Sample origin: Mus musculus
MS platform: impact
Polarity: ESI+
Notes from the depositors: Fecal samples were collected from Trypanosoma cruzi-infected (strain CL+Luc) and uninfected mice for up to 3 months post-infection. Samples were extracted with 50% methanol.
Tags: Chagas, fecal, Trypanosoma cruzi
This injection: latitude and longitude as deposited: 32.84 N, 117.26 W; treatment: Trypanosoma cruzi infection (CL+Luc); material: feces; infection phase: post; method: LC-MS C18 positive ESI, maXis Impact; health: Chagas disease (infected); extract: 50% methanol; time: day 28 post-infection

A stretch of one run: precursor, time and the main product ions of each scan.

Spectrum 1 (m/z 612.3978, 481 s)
MZ;rel. int.
87.0461;1
108.0910;1
115.0809;1
117.0947;4
131.0741;3
175.1370;4
277.2210;1
279.2334;2
313.1977;2
331.2142;1
389.2191;2
389.2487;2
447.2560;1
552.0323;2
552.3665;1
563.3389;2
576.3879;2
576.8883;2
583.3994;4
583.8918;2
584.3922;2
612.3970;100

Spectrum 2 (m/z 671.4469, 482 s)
MZ;rel. int.
87.0488;4
103.0425;2
115.0832;3
117.0954;4
131.0736;11
133.0923;2
175.1399;7
329.1581;2
331.1992;2
391.2348;3
447.2970;3
449.2766;2
507.3091;3
634.4147;17
634.9146;9
635.4224;6
637.3826;3
667.9166;6
668.4139;9
669.4074;3
669.4497;3
671.4455;100

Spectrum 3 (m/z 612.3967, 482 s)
MZ;rel. int.
87.0481;1
115.0805;2
117.0590;1
117.0955;4
131.0736;1
157.1227;1
175.1360;3
186.1261;1
233.1806;1
279.2379;1
331.1777;1
331.2090;2
389.2142;2
389.2520;2
447.2568;2
505.3004;2
563.3434;2
576.3809;2
583.3943;4
583.8941;3
584.4014;2
612.3973;100

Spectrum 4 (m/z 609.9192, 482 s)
MZ;rel. int.
87.0499;34
99.0859;37
117.0594;44
117.0954;85
157.1071;38
175.1378;57
186.1284;35
331.1748;50
389.2171;70
389.2488;53
447.2597;63
447.2953;55
505.2977;74
563.3489;39
576.3842;43
576.8875;48
583.3975;100
583.8976;67
606.4088;51
606.7242;57
607.0462;49
607.3890;59

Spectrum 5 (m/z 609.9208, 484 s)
MZ;rel. int.
87.0489;22
99.0837;31
117.0592;36
117.0948;95
131.0744;38
157.1049;24
175.1366;76
233.1784;27
313.1996;28
331.1725;26
371.2388;22
389.2245;28
389.2468;33
447.2633;37
505.3054;25
563.3441;34
583.3951;100
583.8981;64
584.3987;34
606.4125;39
607.0586;24
607.3978;22

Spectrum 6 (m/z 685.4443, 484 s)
MZ;rel. int.
103.0424;2
115.0809;2
117.0948;7
131.0740;15
175.1370;5
177.1149;2
189.1162;4
233.1751;3
377.2299;2
505.3375;2
625.4182;2
625.7429;2
630.0831;2
630.7554;2
649.4392;10
649.9341;9
650.4364;4
682.4119;2
682.4620;2
683.3904;2
683.4477;9
685.4454;100

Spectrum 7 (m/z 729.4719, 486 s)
MZ;rel. int.
103.0438;2
108.0901;1
115.0797;2
117.0960;6
131.0750;1
157.1094;3
175.1360;5
186.1271;4
215.1484;1
233.1769;3
255.1572;1
313.2053;2
331.2138;2
389.2526;2
447.2976;2
449.2359;1
507.2761;1
565.3215;2
623.3639;3
681.4059;2
700.4730;1
729.4725;100

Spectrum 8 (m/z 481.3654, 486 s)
MZ;rel. int.
165.0947;6
399.3308;4
479.2511;7
479.3172;62
481.3676;100

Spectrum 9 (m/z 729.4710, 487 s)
MZ;rel. int.
87.0487;2
99.0845;2
103.0437;2
115.0795;1
117.0953;4
157.1086;3
157.1256;2
175.1370;5
186.1287;1
233.1804;3
313.2022;1
331.2128;2
389.2535;2
391.1964;2
447.2973;1
449.2421;2
507.2784;2
565.3203;2
623.3652;3
681.4014;3
700.4683;2
729.4722;100

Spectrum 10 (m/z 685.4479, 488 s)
MZ;rel. int.
99.0849;2
103.0432;2
117.0951;5
131.0744;2
157.1053;1
157.1279;1
175.1364;4
186.1273;1
233.1767;2
313.2008;1
331.2135;1
361.1841;1
389.2513;2
419.2281;2
477.2628;1
535.3095;2
593.3531;2
649.4367;1
651.3930;2
656.4350;2
683.4396;2
685.4456;100

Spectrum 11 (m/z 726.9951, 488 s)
MZ;rel. int.
87.0492;13
99.0841;15
103.0427;14
117.0958;40
157.1078;10
157.1267;15
158.0800;12
175.1378;31
186.1269;8
215.1490;10
233.1772;13
389.2527;16
391.1953;9
447.2931;10
507.2776;11
565.3234;8
623.3644;19
681.4116;8
722.9810;17
723.4893;100
723.9899;36
724.4791;12

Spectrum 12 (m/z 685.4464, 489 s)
MZ;rel. int.
99.0855;2
103.0428;1
117.0954;4
131.0734;1
157.1076;2
157.1257;1
175.1364;5
186.1290;2
205.1125;1
233.1769;2
313.2039;1
371.2442;1
389.2522;2
419.2280;2
447.2918;1
477.2684;2
535.3123;2
593.3557;2
651.4005;1
656.4457;2
656.9462;1
685.4454;100

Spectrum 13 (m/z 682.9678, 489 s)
MZ;rel. int.
87.0494;18
103.0430;46
115.0803;20
117.0946;100
157.1089;32
157.1245;28
175.1371;77
186.1285;25
205.1116;24
233.1786;37
313.2068;23
361.1889;35
389.2541;52
419.2278;45
447.2949;27
477.2717;38
535.3068;27
593.3523;34
594.3561;20
651.3930;24
656.9434;21
679.4566;49

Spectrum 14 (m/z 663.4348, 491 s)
MZ;rel. int.
99.0832;1
103.0426;2
108.0899;1
117.0951;4
157.1069;1
175.1366;2
186.1268;1
233.1779;1
313.2019;1
331.2108;1
375.2038;2
389.2549;2
433.2435;2
447.2912;1
491.2814;2
549.3274;2
607.3666;2
608.3727;1
634.4283;2
634.9380;2
661.4684;3
663.4326;100

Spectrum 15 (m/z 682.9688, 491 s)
MZ;rel. int.
99.0844;23
103.0443;36
117.0958;100
147.0679;23
157.1250;33
175.1385;63
186.1281;42
205.1112;31
233.1768;29
331.2116;24
361.1847;47
371.2476;23
389.2520;35
419.2295;35
447.2917;30
477.2725;44
505.3370;26
535.3140;44
593.3515;48
651.3978;26
679.4608;89
679.9619;60

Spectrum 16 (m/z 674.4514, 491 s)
MZ;rel. int.
87.0476;16
99.0835;34
103.0422;25
115.0789;25
117.0952;92
147.0685;16
175.1368;48
205.1145;25
233.1773;21
361.1851;16
389.2518;19
419.2320;54
477.2619;34
535.3052;34
593.3531;28
594.3549;20
651.4025;29
652.3973;24
670.9293;50
671.4234;100
671.9280;40
672.4321;25

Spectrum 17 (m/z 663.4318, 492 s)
MZ;rel. int.
87.0482;1
99.0848;1
103.0434;2
117.0953;3
157.1077;1
175.1369;3
186.1271;1
233.1781;2
255.1617;1
331.2102;1
375.2028;2
389.2539;1
433.2438;2
447.2936;2
491.2841;2
505.3365;1
549.3270;1
607.3701;2
634.4312;2
634.9332;2
661.4625;3
663.4329;100

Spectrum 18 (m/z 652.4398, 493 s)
MZ;rel. int.
103.0441;59
115.0807;44
117.0946;66
157.1276;27
161.0839;32
175.1395;65
233.1795;22
317.1638;22
331.2087;21
375.2014;36
433.2429;76
491.2823;41
549.3286;49
550.3362;27
596.3822;29
607.3621;44
608.3646;20
619.4051;20
648.9091;51
649.4149;100
649.9287;44
650.4102;33

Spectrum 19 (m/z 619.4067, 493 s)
MZ;rel. int.
115.0780;3
117.0953;11
131.0748;8
175.1391;6
233.1806;4
279.2354;4
313.2021;3
314.2112;3
337.2388;18
389.2525;4
447.2940;3
461.2773;4
505.3351;3
540.0052;3
583.3977;32
583.9003;22
584.3929;9
616.3918;4
616.7120;3
617.3924;3
617.4322;4
619.4058;100

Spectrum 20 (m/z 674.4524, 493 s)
MZ;rel. int.
87.0492;36
99.0861;38
117.0953;67
133.0903;22
157.1228;24
175.1364;42
233.1788;53
313.1978;22
389.2531;26
419.2244;29
447.2918;30
477.2716;29
521.3395;21
535.3103;28
579.3739;27
593.3540;27
634.9104;21
651.3930;32
670.9238;41
671.4345;100
671.9296;40
672.4435;45

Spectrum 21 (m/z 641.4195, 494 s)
MZ;rel. int.
87.0485;2
108.0889;1
117.0943;4
175.1359;3
215.1478;1
233.1808;2
313.2030;1
331.2132;1
389.2179;2
389.2513;3
447.2591;2
447.2951;2
505.2998;2
563.3425;2
581.3902;2
581.7127;2
612.4158;4
612.9261;2
621.3878;1
622.3929;1
639.4174;2
641.4207;100

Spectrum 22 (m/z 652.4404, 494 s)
MZ;rel. int.
89.0653;24
99.0850;34
103.0442;65
115.0818;29
117.0967;100
157.1253;25
175.1376;53
233.1801;36
375.2044;41
389.2581;28
433.2462;42
434.2447;23
491.2840;69
549.3284;73
596.3970;25
607.3763;46
612.8958;29
648.9136;42
649.4183;92
649.9149;44
650.0798;53
650.4157;78

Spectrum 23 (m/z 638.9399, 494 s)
MZ;rel. int.
99.0849;34
108.0915;36
115.0801;43
117.0582;40
117.0953;100
157.1292;33
175.1366;70
233.1778;37
331.1761;31
331.2137;37
389.2188;40
389.2519;50
447.2585;49
447.2958;52
505.3019;30
563.3459;38
581.7249;38
612.4148;93
612.9163;97
621.3810;56
635.4039;55
635.7342;35

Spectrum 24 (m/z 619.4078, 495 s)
MZ;rel. int.
95.0915;4
117.0954;10
131.0743;12
157.1284;4
189.1135;6
307.2284;4
337.2376;27
338.2369;4
389.2573;4
447.2967;6
577.3620;3
583.3972;41
583.8960;27
584.3958;6
584.8974;3
596.7239;7
597.0580;4
597.3939;3
616.3944;5
617.3986;6
617.4481;7
619.4077;100

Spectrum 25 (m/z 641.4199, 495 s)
MZ;rel. int.
87.0486;1
117.0582;1
117.0945;3
157.1255;1
175.1358;2
233.1783;2
313.1999;1
331.1791;2
331.2097;2
371.2379;1
389.2210;3
389.2523;2
447.2575;2
447.2944;1
505.3027;2
563.3438;2
603.4077;1
612.4147;4
612.9147;3
613.4234;1
621.3890;2
641.4182;100

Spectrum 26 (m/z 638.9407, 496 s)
MZ;rel. int.
99.0848;29
115.0800;25
117.0593;30
117.0951;100
175.1364;68
233.1777;28
313.2040;26
331.1762;23
371.2419;25
389.2161;64
389.2497;34
447.2574;65
505.2997;48
563.3513;46
581.2448;23
581.7150;27
612.4174;80
612.9213;61
621.3892;24
635.4329;60
635.7333;27
635.9271;31

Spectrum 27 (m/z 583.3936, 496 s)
MZ;rel. int.
89.0627;2
117.0968;3
131.0754;3
157.1257;2
175.1366;4
255.1608;2
331.2103;3
371.2443;4
389.2529;5
426.2545;2
447.2991;6
448.3023;2
481.2702;2
505.3358;2
513.3140;3
539.3036;2
563.3646;2
563.3980;2
571.8577;2
581.4036;2
581.6965;4
583.3948;100

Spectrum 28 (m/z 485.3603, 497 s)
MZ;rel. int.
483.3816;20
485.3622;100

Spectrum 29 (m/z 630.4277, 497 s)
MZ;rel. int.
59.0564;20
99.0832;24
115.0783;22
117.0586;60
117.0959;100
157.1255;33
175.0994;20
175.1363;50
233.1792;41
313.1653;25
331.1827;27
389.2159;38
447.2570;49
448.2618;28
505.3001;64
563.3422;37
563.3730;32
621.3836;42
627.3487;20
627.4061;52
627.4626;28
627.9141;22

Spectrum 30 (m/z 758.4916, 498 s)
MZ;rel. int.
103.0427;2
117.0952;6
133.0897;2
157.1088;3
175.1355;5
186.1281;4
233.1788;4
313.2004;2
331.2117;2
333.1588;1
371.2460;1
389.2520;2
391.1959;1
447.2917;3
449.2397;2
505.3353;1
507.2750;2
565.3171;3
623.3607;2
681.4037;3
739.4406;2
758.4918;100
